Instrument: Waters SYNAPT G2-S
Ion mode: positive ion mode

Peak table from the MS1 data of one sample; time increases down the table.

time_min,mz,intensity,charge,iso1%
9.45,213.164,4.7e2,-,-
9.47,897.496,2.9e3,1,51
9.47,913.469,2.6e3,1,53
9.47,936.567,2.5e3,1,47
9.47,479.777,2.1e3,2,48
9.47,957.494,2.0e3,1,56
9.47,941.522,1.9e3,1,52
9.47,457.764,1.5e3,2,60
9.47,460.242,1.3e3,2,53
9.47,490.243,1.1e3,-,-
9.47,335.219,7.4e2,-,-
9.47,291.192,7.0e2,-,-
9.47,468.229,6.6e2,-,-
9.47,875.514,6.6e2,-,-
9.47,282.279,5.1e2,-,-
9.47,367.225,3.9e2,-,-
9.48,338.266,2.5e3,-,-
9.48,357.261,1.8e3,-,-
9.48,263.236,1.4e3,-,-
9.48,831.488,1.4e3,1,60
9.48,401.286,1.2e3,-,-
9.48,625.391,1.2e3,-,-
9.48,321.240,9.3e2,-,-
9.48,669.417,7.0e2,-,-
9.50,743.435,2.5e3,1,58
9.50,329.208,1.8e3,-,-
9.50,576.409,1.8e3,-,-
9.50,787.461,1.7e3,1,65
9.50,581.364,1.7e3,1,30
9.50,620.435,1.4e3,-,-
9.50,597.339,1.3e3,-,-
9.50,439.138,8.2e2,-,-
9.50,373.234,5.0e2,-,-
9.50,133.086,4.7e2,-,-
9.52,537.339,1.9e3,1,36
9.52,532.383,1.9e3,1,38
9.52,133.065,1.7e3,-,-
9.52,553.312,1.4e3,1,38
9.52,395.238,8.8e2,-,-
9.52,435.139,8.7e2,-,-
9.52,121.065,7.4e2,-,-
9.52,515.357,6.6e2,-,-
9.52,504.174,3.8e2,-,-
9.54,361.235,3.1e3,-,-
9.54,261.043,2.3e3,-,-
9.54,465.260,1.8e3,-,-
9.54,317.208,1.7e3,-,-
9.54,488.357,1.6e3,-,-
9.54,427.305,1.4e3,-,-
9.54,444.331,1.4e3,-,-
9.54,509.286,1.3e3,-,-
9.54,551.319,7.4e2,-,-
9.54,369.183,5.8e2,-,-
9.54,347.168,5.6e2,-,-
9.54,343.131,4.9e2,-,-
9.55,279.052,1.3e3,-,-
9.55,452.279,1.2e3,1,47
9.55,507.293,1.1e3,-,-
9.55,656.418,8.1e2,-,-
9.55,271.153,7.4e2,-,-
9.55,225.127,5.9e2,-,-
9.55,315.181,5.6e2,-,-
9.55,386.160,4.4e2,-,-
9.55,236.167,3.6e2,-,-
9.58,496.305,2.4e3,1,36
9.58,523.305,2.4e3,-,-
9.58,437.139,1.8e3,-,-
9.58,463.268,1.5e3,-,-
9.58,641.366,1.1e3,-,-
9.58,277.215,1.1e3,-,-
9.58,630.476,5.9e2,-,-
9.58,155.974,5.1e2,-,-
9.58,128.962,4.0e2,-,-
9.58,142.966,3.9e2,-,-
9.60,177.164,3.0e3,-,-
9.60,419.242,1.4e3,-,-
9.60,479.278,1.1e3,-,-
9.60,375.215,8.9e2,-,-
9.60,542.425,6.7e2,-,-
9.60,408.253,6.2e2,-,-
9.60,255.231,6.1e2,-,-
9.60,395.221,4.1e2,-,-
9.61,429.181,3.0e3,-,-
9.61,413.207,2.7e3,-,-
9.61,271.226,2.2e3,-,-
9.61,454.373,5.1e2,-,-
9.61,431.274,3.7e2,-,-
9.61,223.205,3.3e2,-,-
9.63,397.323,1.2e3,-,-
9.63,415.302,8.6e2,-,-
9.63,475.301,5.9e2,-,-
9.63,649.443,4.2e2,-,-
9.65,273.184,1.6e3,-,-
9.65,219.990,1.3e3,-,-
9.65,381.084,1.2e3,-,-
9.65,285.168,8.5e2,-,-
9.65,221.986,6.2e2,-,-
9.65,302.076,5.4e2,-,-
9.65,476.326,5.1e2,-,-
9.65,379.084,5.1e2,-,-
9.65,349.294,4.9e2,-,-
9.65,251.200,4.4e2,-,-
9.65,440.154,4.2e2,-,-
9.65,453.153,4.1e2,-,-
9.65,508.383,3.9e2,-,-
9.65,388.139,3.6e2,-,-
9.67,386.399,1.5e3,-,-
9.67,229.158,6.2e2,-,-
9.67,641.856,4.2e2,-,-
9.67,187.126,3.7e2,-,-
9.67,114.965,3.2e2,-,-
9.68,279.192,8.7e2,-,-
9.68,622.321,4.3e2,-,-
9.68,453.161,4.2e2,-,-
9.68,119.957,4.0e2,-,-
9.68,601.369,3.6e2,-,-
9.68,241.203,3.6e2,-,-
9.68,647.872,3.3e2,-,-
9.68,145.981,3.0e2,-,-
9.68,581.836,3.0e2,-,-
9.70,191.143,2.9e3,-,-
9.70,120.965,3.6e2,-,-
9.70,339.289,3.5e2,-,-
9.70,603.848,3.3e2,-,-
9.70,697.430,3.1e2,-,-
9.73,644.492,5.6e2,-,-
9.73,559.823,4.4e2,-,-
9.73,194.118,4.2e2,-,-
9.73,649.448,4.2e2,-,-
9.73,665.423,3.6e2,-,-
9.73,590.342,3.0e2,-,-
9.73,678.380,2.8e2,-,-
9.74,561.395,1.2e3,1,45
9.74,605.421,6.9e2,-,-
9.74,621.396,5.8e2,-,-
9.74,235.205,5.4e2,-,-
9.74,135.117,4.2e2,-,-
9.74,385.271,3.4e2,-,-
9.74,538.489,2.8e2,-,-
9.76,295.187,2.0e3,-,-
9.76,556.441,1.1e3,1,35
9.76,600.467,8.4e2,-,-
9.76,251.236,7.4e2,-,-
9.76,655.885,5.1e2,-,-
9.76,138.979,4.0e2,-,-
9.76,197.996,3.8e2,-,-
9.76,109.101,3.7e2,-,-
9.76,309.203,3.1e2,-,-
9.78,279.231,1.3e3,-,-
9.78,319.224,1.0e3,-,-
9.78,651.404,9.1e2,-,-
9.78,247.241,5.5e2,-,-
9.78,453.342,4.8e2,-,-
9.78,121.101,4.5e2,-,-
9.78,859.538,4.0e2,-,-
9.78,166.097,3.4e2,-,-
9.80,586.451,1.8e3,-,-
9.80,591.407,1.6e3,-,-
9.80,400.414,1.2e3,-,-
9.80,630.477,1.1e3,-,-
9.80,195.174,1.0e3,-,-
9.80,810.554,8.5e2,1,42
9.80,831.485,7.7e2,1,68
9.80,517.371,7.3e2,-,-
9.80,815.509,6.8e2,-,-
9.80,875.511,3.8e2,-,-
9.80,815.695,3.7e2,-,-
9.80,135.970,3.6e2,-,-
9.81,542.426,2.4e3,-,-
9.81,766.528,1.9e3,-,-
9.81,563.354,1.9e3,-,-
9.81,787.458,1.7e3,1,44
9.81,607.380,1.5e3,1,37
9.81,525.398,8.3e2,-,-
9.81,512.414,5.8e2,-,-
9.81,481.183,5.8e2,-,-
9.81,533.346,4.7e2,-,-
9.81,273.166,3.3e2,-,-
9.83,743.432,3.0e3,1,48
9.83,449.371,2.5e3,-,-
9.83,228.232,2.4e3,-,-
9.83,771.481,2.0e3,1,46
9.83,547.381,1.9e3,-,-
9.83,498.399,1.7e3,-,-
9.83,503.355,1.6e3,-,-
9.83,519.328,1.3e3,-,-
9.83,227.200,9.1e2,-,-
9.83,897.723,5.8e2,-,-
9.83,437.206,4.7e2,-,-
9.83,625.923,3.7e2,-,-
9.85,727.454,2.6e3,2,59
9.85,459.328,1.9e3,-,-
9.85,661.451,1.6e3,1,42
9.85,415.303,1.4e3,-,-
9.85,773.949,1.1e3,2,97
9.85,784.414,1.0e3,2,79
9.85,781.941,9.3e2,2,96
9.85,662.454,8.8e2,-,-
9.85,707.490,6.3e2,-,-
9.85,776.931,6.0e2,-,-
